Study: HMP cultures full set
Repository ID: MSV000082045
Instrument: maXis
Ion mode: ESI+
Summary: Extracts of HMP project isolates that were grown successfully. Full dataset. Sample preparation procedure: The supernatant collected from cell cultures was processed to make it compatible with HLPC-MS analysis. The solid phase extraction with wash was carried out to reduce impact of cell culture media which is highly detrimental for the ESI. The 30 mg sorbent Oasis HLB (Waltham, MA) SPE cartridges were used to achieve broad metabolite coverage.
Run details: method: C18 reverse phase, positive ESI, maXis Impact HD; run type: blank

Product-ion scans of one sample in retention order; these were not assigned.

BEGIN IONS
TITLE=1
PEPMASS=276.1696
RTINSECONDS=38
84.0798 114
91.0529 141
116.0694 184
120.0787 185
136.0737 280
175.0843 126
231.1473 64
259.1428 659
260.1478 111
276.1702 999
END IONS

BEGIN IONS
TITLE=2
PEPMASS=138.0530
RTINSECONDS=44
79.0181 66
94.0621 112
95.0673 55
97.9887 62
98.9772 55
108.0655 82
109.0752 75
115.9807 64
121.0403 60
138.0542 999
END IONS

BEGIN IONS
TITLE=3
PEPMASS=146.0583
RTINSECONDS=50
91.0526 114
117.0556 46
118.0632 647
146.0585 999
END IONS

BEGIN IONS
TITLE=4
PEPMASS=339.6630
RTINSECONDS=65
86.0589 575
110.0692 362
120.0784 999
129.0999 329
171.0740 291
175.1193 262
177.1032 450
180.0761 204
205.0930 200
322.2008 200
END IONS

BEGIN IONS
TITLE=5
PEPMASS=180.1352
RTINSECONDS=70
81.9561 78
84.0791 999
85.0782 76
101.1078 112
129.1011 314
132.9580 68
135.0903 66
145.0572 64
161.0837 62
180.1331 240
END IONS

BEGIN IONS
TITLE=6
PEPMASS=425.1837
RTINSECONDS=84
110.0695 65
136.0737 155
165.0758 71
190.0656 79
193.0705 59
235.0809 160
340.1344 68
343.6535 272
344.1509 107
425.1824 999
END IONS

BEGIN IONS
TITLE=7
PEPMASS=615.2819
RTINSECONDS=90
84.0801 101
129.1004 206
150.0523 45
181.0939 52
209.0925 50
240.1344 120
247.1099 586
369.1780 106
376.1497 69
615.2799 999
END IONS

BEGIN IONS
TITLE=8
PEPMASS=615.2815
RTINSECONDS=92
84.0810 47
129.1006 199
181.0971 46
205.0960 41
222.1219 67
240.1340 64
247.1098 526
248.1126 56
369.1768 96
615.2812 999
END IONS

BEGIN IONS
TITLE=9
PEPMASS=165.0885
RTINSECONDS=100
84.9587 321
98.0310 262
98.0808 163
99.0369 249
113.0551 606
114.0688 136
117.0911 262
131.0496 217
149.1167 624
165.0894 999
END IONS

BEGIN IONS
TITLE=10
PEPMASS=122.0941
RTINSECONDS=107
79.0159 85
103.0437 57
105.0672 999
106.0690 83
107.0742 71
110.9538 53
122.0906 122
END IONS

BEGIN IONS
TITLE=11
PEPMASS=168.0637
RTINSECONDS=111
84.9584 143
98.0604 188
100.9424 70
121.0734 130
126.0525 999
127.0574 128
146.0581 85
149.0939 95
151.0178 85
168.0651 711
END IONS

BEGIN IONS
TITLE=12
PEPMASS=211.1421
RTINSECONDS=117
86.0927 126
92.0479 56
125.0686 65
138.1221 80
154.0671 100
183.1149 61
183.1474 69
183.1673 56
196.0708 80
211.1423 999
END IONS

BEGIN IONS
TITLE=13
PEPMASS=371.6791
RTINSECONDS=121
84.0802 135
91.0525 194
112.0860 111
119.0465 130
133.0588 206
136.0757 999
137.0745 223
239.0983 133
275.1498 213
320.1745 114
END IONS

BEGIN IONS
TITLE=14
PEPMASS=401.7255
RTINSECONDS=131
84.0792 417
129.1005 186
130.0477 155
136.0738 202
147.0749 304
227.1013 176
244.1273 999
245.1303 114
261.1223 98
299.2074 261
END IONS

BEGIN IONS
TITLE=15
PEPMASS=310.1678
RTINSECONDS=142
84.0813 276
86.0959 180
104.0518 838
120.0810 289
129.1003 269
217.1343 137
226.1579 127
244.1654 999
245.1409 147
245.1678 124
END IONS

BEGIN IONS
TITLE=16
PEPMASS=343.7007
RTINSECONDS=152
112.0847 117
120.0789 88
127.0843 86
142.0962 295
156.0935 152
169.1060 151
186.1326 123
214.1280 358
229.1525 999
230.1566 106
END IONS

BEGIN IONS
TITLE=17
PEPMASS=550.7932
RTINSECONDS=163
136.0746 248
155.0798 165
183.1488 107
213.0858 103
217.1331 121
230.1126 999
231.1146 102
235.1436 162
337.2226 111
365.2181 185
END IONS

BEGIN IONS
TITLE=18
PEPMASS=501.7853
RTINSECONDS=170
86.0954 397
136.0741 504
155.0791 224
185.1636 547
213.1583 461
217.1322 226
229.1529 999
245.1264 222
383.2273 597
399.2023 257
END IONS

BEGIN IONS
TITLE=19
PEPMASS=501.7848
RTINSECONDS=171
86.0952 379
120.0782 262
136.0737 477
185.1630 602
213.1576 425
217.1304 275
229.1523 999
245.1253 198
383.2263 576
399.1986 173
END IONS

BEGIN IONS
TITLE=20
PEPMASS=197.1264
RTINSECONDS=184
83.9270 127
101.0663 115
112.9843 119
121.0998 119
124.1099 143
141.1406 135
154.0698 131
169.1299 139
180.0990 183
197.1255 999
END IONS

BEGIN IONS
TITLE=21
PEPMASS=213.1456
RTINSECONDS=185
83.0192 42
84.9610 41
149.1239 36
149.9481 42
166.1007 47
172.9551 43
173.0525 38
200.0730 50
211.1940 43
213.1466 999
END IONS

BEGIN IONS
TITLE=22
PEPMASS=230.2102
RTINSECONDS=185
95.0919 51
125.0655 72
181.0977 118
184.2070 86
195.1664 73
200.2012 199
203.0565 45
212.2018 197
213.2009 49
230.2117 999
END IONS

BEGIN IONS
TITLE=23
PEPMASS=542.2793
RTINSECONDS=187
86.0951 328
120.0771 349
136.0724 385
155.0799 340
183.1469 307
211.1405 211
213.0859 999
233.1288 180
312.1512 271
437.2097 193
END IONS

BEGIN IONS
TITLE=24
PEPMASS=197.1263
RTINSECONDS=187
81.0662 87
84.0841 94
91.0507 84
95.0774 74
100.0763 77
124.1354 74
153.0714 98
154.0734 266
173.0689 195
197.1266 999
END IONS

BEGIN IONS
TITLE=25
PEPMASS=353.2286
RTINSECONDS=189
74.9271 68
84.9630 71
123.0741 63
168.0727 73
196.1272 103
206.1015 63
323.1671 63
351.1391 77
351.2078 118
353.2297 999
END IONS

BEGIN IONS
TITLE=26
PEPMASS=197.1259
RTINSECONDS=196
79.0547 134
96.0851 103
98.0510 168
111.0789 121
129.0691 116
150.0894 121
168.0728 112
173.0518 155
186.0928 116
197.1272 999
END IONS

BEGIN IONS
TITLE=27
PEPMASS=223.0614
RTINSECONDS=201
121.0751 245
137.0727 218
141.9580 436
164.9014 254
176.9786 154
190.9966 345
207.0314 999
208.0138 236
209.0105 790
210.0139 272
END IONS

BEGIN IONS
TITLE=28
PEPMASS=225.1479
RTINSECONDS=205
97.0285 83
118.9373 81
131.0708 101
141.9592 86
149.0928 81
159.9723 86
164.1483 86
195.1097 122
202.9819 83
225.1502 999
END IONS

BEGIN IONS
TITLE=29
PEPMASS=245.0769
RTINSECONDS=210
120.0790 107
130.8880 93
154.0724 123
155.0767 173
158.0867 88
163.0661 118
181.1626 99
213.0689 88
217.1356 112
245.0744 999
END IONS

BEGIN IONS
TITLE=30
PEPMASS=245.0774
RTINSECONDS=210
91.0240 21
106.0389 24
120.0807 100
121.0741 26
194.0997 29
211.0512 29
217.1380 36
225.1097 24
231.0936 24
245.0773 999
END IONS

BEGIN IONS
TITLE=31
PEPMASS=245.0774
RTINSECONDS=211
86.0949 24
176.0901 25
191.0989 25
193.0022 27
205.1190 26
213.1035 28
217.1348 24
226.1811 37
241.1280 24
245.0789 999
END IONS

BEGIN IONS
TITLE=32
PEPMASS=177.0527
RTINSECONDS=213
91.0495 64
98.9728 56
106.0328 59
138.0975 67
145.0888 81
149.0202 999
152.0331 86
156.9561 59
166.0723 140
174.9731 70
END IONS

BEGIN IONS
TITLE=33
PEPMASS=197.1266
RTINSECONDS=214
93.0660 92
120.0673 81
129.0230 99
152.1045 92
157.0495 99
158.0225 92
163.1452 85
168.0482 176
174.9689 106
197.1262 999
END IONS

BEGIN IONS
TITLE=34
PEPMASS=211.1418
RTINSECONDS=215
86.0965 144
93.0473 85
98.0579 214
127.0730 71
150.9368 75
154.0733 174
155.1492 115
183.1499 130
183.1708 73
211.1428 999
END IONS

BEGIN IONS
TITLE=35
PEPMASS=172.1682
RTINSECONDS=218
86.0985 104
88.9492 111
102.0879 101
107.0840 61
119.0156 101
131.9288 158
137.0138 83
149.9392 129
152.0576 79
172.1695 999
END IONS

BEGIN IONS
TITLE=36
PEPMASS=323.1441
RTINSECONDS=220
124.0123 36
144.0886 62
169.0182 45
174.9884 35
178.0786 36
251.1227 130
285.1158 42
303.1519 43
317.0913 76
323.1447 999
END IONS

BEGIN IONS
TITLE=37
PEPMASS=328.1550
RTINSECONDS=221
86.0041 117
127.0555 383
132.0090 999
133.0095 165
208.0768 205
223.9984 121
226.0917 177
254.0828 165
272.0936 653
273.1423 133
END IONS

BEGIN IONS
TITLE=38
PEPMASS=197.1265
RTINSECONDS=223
87.0431 71
109.1012 77
124.1151 77
169.1208 159
169.1504 120
171.0472 88
180.0163 82
183.0083 90
185.0030 77
197.1263 999
END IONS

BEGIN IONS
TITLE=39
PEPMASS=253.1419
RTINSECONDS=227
129.0556 62
160.0321 57
161.0962 57
198.9995 55
213.1109 55
218.0184 57
225.1471 521
226.1495 108
229.0366 60
253.1431 999
END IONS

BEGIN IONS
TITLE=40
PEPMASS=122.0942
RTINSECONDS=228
81.9364 35
105.0689 999
106.0722 130
122.0941 792
END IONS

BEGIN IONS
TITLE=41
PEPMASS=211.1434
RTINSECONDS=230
86.0950 213
95.0510 67
98.0560 103
124.1101 62
146.9493 59
161.0487 56
183.0004 72
185.1107 62
195.0366 74
211.1436 999
END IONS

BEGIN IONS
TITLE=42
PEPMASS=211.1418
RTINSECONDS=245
86.0942 151
87.0994 56
98.0722 48
114.0921 44
153.0703 48
183.1418 107
188.1254 43
193.1176 62
193.9932 46
211.1422 999
END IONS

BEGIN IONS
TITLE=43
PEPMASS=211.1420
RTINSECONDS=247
86.0969 126
98.0582 82
99.0411 44
114.0888 82
129.9373 49
138.1223 60
140.1281 52
183.1503 60
194.1102 56
211.1418 999
END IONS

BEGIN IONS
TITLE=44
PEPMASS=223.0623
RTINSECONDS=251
84.9599 290
95.0791 306
98.9696 258
117.0559 250
160.9478 314
191.0031 459
207.0324 999
207.1409 234
209.0093 362
223.0647 540
END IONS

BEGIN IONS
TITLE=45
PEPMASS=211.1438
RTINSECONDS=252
86.0948 63
98.0592 153
153.0686 70
154.0700 63
155.1552 111
157.1638 57
165.1272 63
170.9932 59
183.1503 105
211.1448 999
END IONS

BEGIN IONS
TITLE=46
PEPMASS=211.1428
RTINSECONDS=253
98.0560 45
110.0698 70
114.0902 74
127.0815 54
154.0446 41
154.0705 146
155.0753 45
183.1525 62
207.0531 62
211.1441 999
END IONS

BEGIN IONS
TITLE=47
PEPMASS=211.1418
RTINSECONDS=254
84.9572 46
86.0937 155
98.0575 78
114.0916 132
129.9371 50
131.0008 46
167.1567 59
183.1445 61
196.0715 50
211.1440 999
END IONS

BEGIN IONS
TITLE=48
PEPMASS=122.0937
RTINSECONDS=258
79.0527 55
90.9413 43
97.9906 72
104.0575 62
105.0682 999
106.0726 76
113.9646 110
122.0951 323
END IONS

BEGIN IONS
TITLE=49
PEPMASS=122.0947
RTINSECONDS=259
79.0478 103
79.0573 133
100.0299 91
103.0553 110
105.0423 72
105.0701 999
106.0733 76
109.9413 114
115.9402 125
116.9835 87
END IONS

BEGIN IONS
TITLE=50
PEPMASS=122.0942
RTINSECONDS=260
79.0501 99
99.9472 201
100.9346 56
105.0685 999
110.9706 95
122.0940 350
END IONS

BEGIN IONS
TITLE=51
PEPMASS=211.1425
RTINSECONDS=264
86.0925 171
98.0520 116
102.0578 116
131.9906 73
147.9466 75
153.0648 87
154.0696 122
155.1815 96
169.1414 128
211.1440 999
END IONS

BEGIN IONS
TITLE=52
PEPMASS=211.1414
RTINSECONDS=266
86.0932 118
98.0582 50
121.0728 30
128.0872 31
138.1228 60
158.9959 34
181.0784 30
183.1472 55
190.0520 35
211.1411 999
END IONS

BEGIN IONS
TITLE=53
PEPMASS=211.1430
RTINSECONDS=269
86.0951 135
87.1043 58
98.0576 106
138.9894 62
140.1501 66
144.0053 54
154.0748 154
170.8513 71
186.1027 83
211.1438 999
END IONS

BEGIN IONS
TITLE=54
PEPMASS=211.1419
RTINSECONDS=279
84.9555 76
86.0934 325
98.0583 104
114.0881 178
155.1541 127
185.1570 37
195.0731 34
211.1448 999
END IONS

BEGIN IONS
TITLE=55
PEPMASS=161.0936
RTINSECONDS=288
105.0645 92
107.0477 53
116.9739 71
119.9911 85
131.0452 67
133.1052 71
146.0615 60
150.9580 92
159.0113 109
161.0951 999
END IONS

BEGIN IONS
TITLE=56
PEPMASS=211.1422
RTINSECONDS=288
86.0982 104
98.0565 190
140.1046 84
140.1422 112
154.0706 84
159.0416 84
167.0139 67
180.9723 81
183.1432 157
211.1442 999
END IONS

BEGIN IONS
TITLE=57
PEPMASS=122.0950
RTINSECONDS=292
95.0484 51
99.9391 100
105.0127 91
105.0685 999
122.0934 615
END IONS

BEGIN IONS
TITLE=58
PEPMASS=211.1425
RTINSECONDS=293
86.0963 111
98.0588 116
114.0932 67
125.9793 74
147.9885 72
153.0579 58
154.0873 56
163.0278 56
169.9841 56
211.1446 999
END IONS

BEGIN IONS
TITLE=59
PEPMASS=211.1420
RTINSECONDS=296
86.0930 106
87.0912 67
98.0604 41
136.9229 46
137.0013 84
138.1290 43
151.0341 63
164.9852 43
183.1465 147
211.1412 999
END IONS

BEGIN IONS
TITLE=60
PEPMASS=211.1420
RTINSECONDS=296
86.0926 75
87.0956 107
98.0645 148
152.9413 54
155.1464 60
175.0162 45
183.1454 49
186.9179 56
208.0328 82
211.1418 999
END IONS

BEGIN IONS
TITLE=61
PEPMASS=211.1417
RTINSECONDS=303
86.0885 61
97.9903 49
98.0594 101
112.9855 38
138.1236 97
157.1006 61
183.1503 45
192.9400 83
211.1424 999
END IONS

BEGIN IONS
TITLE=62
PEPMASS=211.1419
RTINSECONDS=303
86.0933 207
98.0621 89
123.1204 48
133.0974 50
137.9851 50
149.8779 41
168.0659 59
180.0903 44
183.1433 39
211.1413 999
END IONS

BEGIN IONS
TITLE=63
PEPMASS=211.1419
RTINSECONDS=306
86.0960 119
87.1021 65
114.0904 76
138.1245 109
143.9974 49
154.0709 60
168.9449 44
183.1422 45
194.1180 106
211.1435 999
END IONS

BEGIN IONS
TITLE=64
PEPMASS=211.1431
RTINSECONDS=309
86.0974 171
135.0825 74
138.1239 66
148.9408 78
154.0742 116
161.9593 76
168.0210 72
183.1570 114
184.1522 87
211.1439 999
END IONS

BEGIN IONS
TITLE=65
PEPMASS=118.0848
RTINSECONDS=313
76.9322 39
94.9330 58
118.0843 999
END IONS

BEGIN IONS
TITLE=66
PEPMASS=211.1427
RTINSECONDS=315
86.0954 230
98.0573 172
114.0949 92
125.9215 80
139.1172 72
143.9953 67
155.1620 75
167.1452 60
183.1516 132
211.1440 999
END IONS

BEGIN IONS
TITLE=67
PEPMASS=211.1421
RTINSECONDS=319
81.0646 45
86.0950 111
98.0600 108
138.1240 45
154.0770 57
169.0732 43
183.1486 55
184.1490 47
188.0667 65
211.1420 999
END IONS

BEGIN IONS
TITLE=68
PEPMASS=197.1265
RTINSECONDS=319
80.9480 79
94.0568 73
100.0723 109
134.9413 58
139.9424 67
153.0621 64
174.9657 82
178.1015 64
186.9216 100
197.1262 999
END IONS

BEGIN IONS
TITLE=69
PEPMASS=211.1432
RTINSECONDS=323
86.0960 188
98.0970 47
131.9417 63
138.1276 46
139.9570 41
149.0148 43
155.1471 68
180.1065 58
183.1477 68
211.1443 999
END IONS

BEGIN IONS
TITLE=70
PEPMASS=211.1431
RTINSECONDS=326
85.0408 61
98.0575 55
113.0704 61
138.1282 103
140.1461 40
150.9682 46
154.0714 68
155.1505 55
178.0300 44
211.1439 999
END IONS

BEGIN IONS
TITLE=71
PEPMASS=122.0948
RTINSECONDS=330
79.0552 78
105.0677 999
106.0744 49
117.9581 81
122.0958 541
END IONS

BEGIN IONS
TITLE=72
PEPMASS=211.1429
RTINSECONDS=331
83.9746 78
86.0958 126
98.0581 121
100.9874 102
138.1236 62
140.1444 86
161.0664 54
182.9961 54
183.1420 94
211.1443 999
END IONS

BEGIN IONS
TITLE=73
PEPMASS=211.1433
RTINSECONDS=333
86.0959 103
98.0599 112
138.1287 50
161.0188 46
165.0965 50
181.0681 48
183.1475 94
186.9956 41
211.1444 999
END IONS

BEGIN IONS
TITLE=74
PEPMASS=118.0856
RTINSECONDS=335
75.9316 53
76.9314 59
115.0528 76
115.9637 65
118.0872 999
END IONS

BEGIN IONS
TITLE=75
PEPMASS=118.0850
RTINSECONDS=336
77.0386 49
94.9396 105
118.0843 999
END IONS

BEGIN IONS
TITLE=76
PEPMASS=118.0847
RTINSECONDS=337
75.9087 100
94.9421 62
112.9513 41
118.0855 999
END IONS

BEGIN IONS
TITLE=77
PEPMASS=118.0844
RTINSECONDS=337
75.9220 60
97.0283 55
118.0853 999
END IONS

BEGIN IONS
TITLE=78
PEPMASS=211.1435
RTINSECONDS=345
74.9296 78
85.0985 103
86.0929 142
98.0595 142
114.0933 75
138.1233 184
145.0750 61
177.0842 100
183.1510 83
211.1441 999
END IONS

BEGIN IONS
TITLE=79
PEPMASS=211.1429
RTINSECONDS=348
86.0947 131
98.0555 247
114.0985 91
123.1248 91
135.0850 120
135.1122 76
168.8848 44
183.1447 167
211.1442 999
END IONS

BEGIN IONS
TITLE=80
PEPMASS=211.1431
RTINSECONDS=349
84.9565 44
86.0928 150
130.9320 42
141.0428 56
153.0566 59
154.1291 49
155.1579 47
168.1410 40
183.1451 159
211.1439 999
END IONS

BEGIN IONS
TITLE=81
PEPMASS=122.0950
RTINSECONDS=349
98.9500 116
100.9421 88
105.0692 999
106.0697 95
122.0941 347
END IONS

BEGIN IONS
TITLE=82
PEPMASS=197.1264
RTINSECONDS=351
85.0659 122
115.9506 106
124.1104 89
126.1187 85
128.9835 146
151.0527 146
154.0589 130
154.0840 126
174.9727 89
197.1269 999
END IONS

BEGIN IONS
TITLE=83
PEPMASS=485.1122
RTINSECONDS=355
125.0296 13
151.0415 20
165.9561 11
189.0258 18
251.0880 16
299.0805 21
358.0443 11
436.6548 23
442.1743 14
485.1112 999
END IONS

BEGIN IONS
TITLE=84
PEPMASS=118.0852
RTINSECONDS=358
94.9462 94
114.9779 55
115.0103 82
118.0832 999
END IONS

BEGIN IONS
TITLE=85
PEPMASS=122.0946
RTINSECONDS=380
98.9358 49
105.0691 999
106.0738 83
117.9711 109
122.0953 143
END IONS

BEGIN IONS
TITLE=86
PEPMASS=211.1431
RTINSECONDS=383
135.9667 49
138.1262 111
140.1411 54
149.0091 51
154.9454 69
167.1403 60
175.9275 51
185.1674 84
198.0566 51
211.1440 999
END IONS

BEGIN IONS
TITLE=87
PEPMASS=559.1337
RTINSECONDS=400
99.0786 19
150.0829 19
267.9999 25
301.0595 31
301.2086 28
327.1932 18
355.0714 26
357.0695 24
524.1945 20
559.1310 999
END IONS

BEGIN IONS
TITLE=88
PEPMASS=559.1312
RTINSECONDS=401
207.0301 24
223.0638 31
224.0663 25
225.0615 35
268.9968 22
281.0432 22
358.0698 24
372.0968 34
373.0919 24
559.1323 999
END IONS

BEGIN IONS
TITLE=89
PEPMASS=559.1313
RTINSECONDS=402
80.9452 98
120.0768 77
122.0521 98
192.9931 89
253.9597 83
283.0553 86
303.1942 89
455.2669 77
557.4038 98
559.1270 999
END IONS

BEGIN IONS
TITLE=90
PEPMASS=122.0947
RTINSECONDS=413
83.0585 48
87.0442 85
101.9591 66
103.0519 142
105.0702 999
122.0948 106
END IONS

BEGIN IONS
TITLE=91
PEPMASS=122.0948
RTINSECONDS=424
80.9284 51
98.0057 96
104.0855 103
105.0694 999
122.0949 151
END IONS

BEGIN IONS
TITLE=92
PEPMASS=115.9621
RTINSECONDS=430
74.9358 275
74.9596 62
92.9503 108
102.9416 73
103.9545 59
115.9615 999
END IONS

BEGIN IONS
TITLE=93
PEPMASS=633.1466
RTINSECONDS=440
193.0009 27
301.0561 25
355.0512 32
356.0747 27
357.0540 23
358.0631 22
371.1056 34
373.0960 34
431.0873 34
633.1487 999
END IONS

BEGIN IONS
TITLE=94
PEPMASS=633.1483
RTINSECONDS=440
223.0611 33
224.0589 21
281.0554 25
300.0537 21
355.0661 21
356.0669 29
357.0707 36
372.1000 39
373.0958 56
633.1483 999
END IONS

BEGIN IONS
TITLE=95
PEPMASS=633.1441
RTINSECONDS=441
223.0750 27
261.8668 21
285.0086 38
357.0636 61
357.0920 30
359.0817 23
372.0968 52
514.8471 24
574.5049 26
633.1486 999
END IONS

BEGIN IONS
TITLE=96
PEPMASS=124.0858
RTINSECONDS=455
81.0708 115
116.9703 115
124.0837 999
END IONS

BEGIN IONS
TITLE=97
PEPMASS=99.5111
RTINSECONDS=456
78.9974 66
79.9952 83
88.0031 999
89.0008 78
97.0081 752
98.0060 78
END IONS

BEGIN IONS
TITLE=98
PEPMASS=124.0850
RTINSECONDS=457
102.9522 71
115.9588 156
116.9704 55
124.0852 999
END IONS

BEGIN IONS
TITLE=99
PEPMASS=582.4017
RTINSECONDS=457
99.0776 26
117.0911 19
122.0271 15
173.1466 21
184.8856 20
195.8435 14
273.1515 15
309.2047 15
427.3178 15
582.4014 999
END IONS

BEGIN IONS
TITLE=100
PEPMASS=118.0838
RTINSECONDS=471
76.9310 85
93.9587 71
103.9302 74
118.0850 999
END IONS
